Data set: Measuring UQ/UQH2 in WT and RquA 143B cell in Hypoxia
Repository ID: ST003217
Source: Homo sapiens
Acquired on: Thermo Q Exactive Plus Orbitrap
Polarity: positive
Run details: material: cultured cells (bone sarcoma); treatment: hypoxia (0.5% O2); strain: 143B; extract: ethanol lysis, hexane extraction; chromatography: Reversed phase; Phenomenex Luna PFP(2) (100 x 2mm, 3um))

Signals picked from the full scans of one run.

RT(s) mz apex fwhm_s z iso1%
180 779.056 4.5e4 1 - -
180 827.687 7.0e4 1 - -
180 761.300 5.2e4 4 - -
181 647.455 1.2e5 1 - -
181 632.635 1.7e5 1 1 42
181 631.623 1.1e5 1 - -
181 664.453 8.4e4 1 - -
181 601.521 7.8e4 1 - -
181 777.561 6.5e4 1 - -
181 706.795 4.2e4 1 - -
181 843.712 4.3e4 2 - -
181 774.032 3.7e4 1 - -
182 858.606 7.9e4 2 - -
182 827.687 5.7e4 1 - -
182 844.535 4.7e4 2 - -
182 839.651 7.1e4 1 - -
182 604.526 6.7e4 1 - -
183 738.536 4.0e4 1 - -
183 604.536 7.4e4 23 - -
183 846.635 6.0e4 4 - -
183 706.281 4.4e4 4 - -
183 780.050 3.9e4 1 - -
183 886.520 3.8e4 2 - -
183 743.576 7.4e4 4 - -
183 751.537 4.0e4 1 - -
183 750.642 1.1e5 3 - -
183 788.047 4.1e4 4 - -
183 606.551 6.0e4 4 - -
183 772.072 4.1e4 7 - -
183 854.563 4.1e4 1 - -
183 779.053 3.8e4 2 - -
184 827.678 7.7e4 3 - -
184 843.703 5.0e4 1 - -
184 732.207 4.1e4 3 - -
184 766.046 3.9e4 1 - -
184 648.456 3.7e4 1 - -
184 750.617 9.7e4 1 - -
184 732.902 4.1e4 1 - -
185 664.455 4.7e4 2 - -
185 714.533 3.9e4 4 - -
185 843.713 5.3e4 1 - -
185 751.542 4.3e4 1 - -
185 827.692 6.6e4 2 - -
185 774.035 4.9e4 2 - -
185 780.052 4.0e4 2 1 64
185 890.672 4.9e4 5 - -
185 852.688 8.0e4 4 - -
185 840.662 6.2e4 1 - -
185 732.283 1.3e5 31 - -
185 841.698 5.4e4 3 - -
185 849.663 4.5e4 1 - -
186 801.669 1.4e5 32 - -
186 600.608 5.0e4 2 - -
186 847.646 4.0e4 2 - -
186 865.655 8.0e4 11 - -
186 606.544 8.1e4 4 - -
186 858.614 8.0e4 7 - -
186 706.282 4.3e4 3 - -
186 827.678 7.2e4 2 - -
186 758.854 4.0e4 1 - -
187 853.679 4.5e4 17 - -
187 732.902 4.1e4 1 - -
187 905.596 4.3e4 1 - -
187 840.662 6.7e4 3 - -
187 849.656 5.5e4 9 - -
187 750.617 9.3e4 1 - -
187 777.540 8.1e4 5 - -
187 760.217 4.9e4 1 - -
187 706.795 4.1e4 1 - -
187 732.207 3.9e4 2 - -
187 713.626 5.6e4 3 - -
188 606.551 6.3e4 1 - -
188 846.638 6.2e4 2 1 67
188 841.707 5.0e4 3 - -
188 854.564 4.4e4 1 1 63
188 845.681 8.3e4 63 - -
188 827.689 7.9e4 2 - -
188 777.560 7.1e4 4 - -
188 733.826 4.7e4 7 - -
188 758.855 4.5e4 1 - -
188 761.875 4.0e4 2 - -
188 843.715 6.0e4 4 - -
188 830.560 1.3e5 39 - -
188 647.457 1.2e5 0 1 47
188 750.637 1.2e5 1 - -
188 786.298 7.6e4 2 - -
188 686.550 4.5e4 2 - -
188 786.367 7.5e4 1 - -
188 758.348 5.7e4 4 - -
188 732.207 3.9e4 2 - -
188 788.048 4.4e4 6 - -
189 871.698 7.8e4 30 - -
189 601.521 5.5e4 1 - -
189 680.479 5.2e4 2 - -
189 631.625 7.2e4 1 - -
189 633.639 3.9e4 1 - -
189 846.636 5.1e4 3 - -
190 863.644 1.2e5 17 - -
190 787.490 3.9e4 4 - -
190 860.502 3.7e4 1 - -
190 750.616 1.1e5 2 - -
190 610.590 8.7e4 1 - -
190 865.655 7.1e4 9 - -
190 732.902 4.9e4 4 - -
190 859.596 4.3e4 2 - -
191 751.538 3.9e4 2 - -
191 888.542 3.7e4 1 - -
191 846.650 4.9e4 1 - -
191 852.689 7.4e4 3 - -
191 890.668 4.1e4 1 - -
191 786.297 6.4e4 1 - -
191 827.677 5.9e4 3 - -
191 860.517 4.1e4 1 - -
191 884.613 4.3e4 8 - -
191 844.679 1.2e5 41 - -
191 606.545 6.4e4 1 - -
191 758.854 4.4e4 5 - -
191 780.053 5.0e4 16 - -
191 760.215 4.2e4 1 - -
192 750.640 1.1e5 3 - -
192 852.679 7.1e4 2 - -
192 777.540 7.1e4 1 - -
192 871.702 6.8e4 1 - -
192 852.690 7.3e4 1 - -
192 751.540 5.1e4 1 2 55
192 804.682 3.8e4 2 - -
192 858.619 6.5e4 1 - -
192 766.040 4.7e4 4 - -
192 840.669 6.6e4 2 - -
192 805.553 6.1e4 1 - -
193 633.639 7.6e4 1 - -
193 631.622 7.8e4 4 - -
193 648.456 4.7e4 1 - -
193 826.672 9.8e4 2 - -
193 606.548 7.2e4 6 - -
193 777.561 6.9e4 2 - -
193 882.602 4.4e4 8 - -
193 840.671 6.2e4 2 - -
194 854.560 3.8e4 1 - -
194 732.208 4.0e4 1 - -
194 861.506 3.8e4 7 - -
194 761.301 5.0e4 2 - -
194 664.458 4.7e4 1 - -
194 858.600 5.6e4 6 - -
194 860.515 5.5e4 2 - -
194 777.654 5.2e4 2 - -
194 788.050 4.2e4 4 - -
194 760.220 4.1e4 2 - -
194 751.540 4.0e4 2 - -
194 766.049 3.8e4 2 - -
194 852.681 7.2e4 1 - -
194 887.557 6.2e4 1 - -
194 733.826 4.3e4 0 - -
194 801.058 3.8e4 1 - -
195 655.563 4.1e4 2 - -
195 827.686 7.3e4 16 - -
195 805.566 6.4e4 6 - -
195 888.541 4.5e4 2 - -
195 887.563 7.5e4 3 - -
195 858.620 6.7e4 1 - -
195 840.671 6.7e4 2 - -
195 843.704 6.3e4 2 - -
195 846.646 5.6e4 3 - -
195 860.515 5.1e4 2 - -
195 886.531 4.6e4 4 - -
195 890.676 3.9e4 5 - -
195 777.561 6.6e4 2 - -
195 827.677 5.7e4 1 - -
196 628.537 7.2e4 27 - -
196 738.533 3.8e4 11 - -
196 795.064 3.8e4 5 - -
196 750.639 1.0e5 1 - -
196 839.657 6.6e4 1 - -
196 733.291 4.6e4 1 - -
196 758.855 4.5e4 6 - -
196 894.687 3.7e4 3 - -
196 732.902 3.7e4 1 - -
196 863.644 1.2e5 8 - -
196 841.703 5.1e4 11 - -
196 761.300 4.9e4 1 - -
196 706.283 3.8e4 1 - -
196 750.616 1.0e5 3 - -
196 732.773 6.1e4 2 - -
196 732.902 4.0e4 1 - -
197 831.567 8.5e4 18 - -
197 664.455 9.2e4 1 - -
197 647.456 8.1e4 1 1 51
197 702.420 4.3e4 1 - -
197 777.561 6.0e4 1 - -
197 723.600 4.5e4 3 - -
198 786.367 7.1e4 2 - -
198 732.208 4.1e4 3 - -
198 760.218 4.1e4 7 - -
198 860.499 5.1e4 1 - -
198 858.620 6.3e4 1 - -
198 777.659 4.5e4 4 - -
198 606.545 8.6e4 28 - -
198 852.687 7.8e4 4 - -
198 840.579 4.5e4 1 - -
198 733.292 4.1e4 2 - -
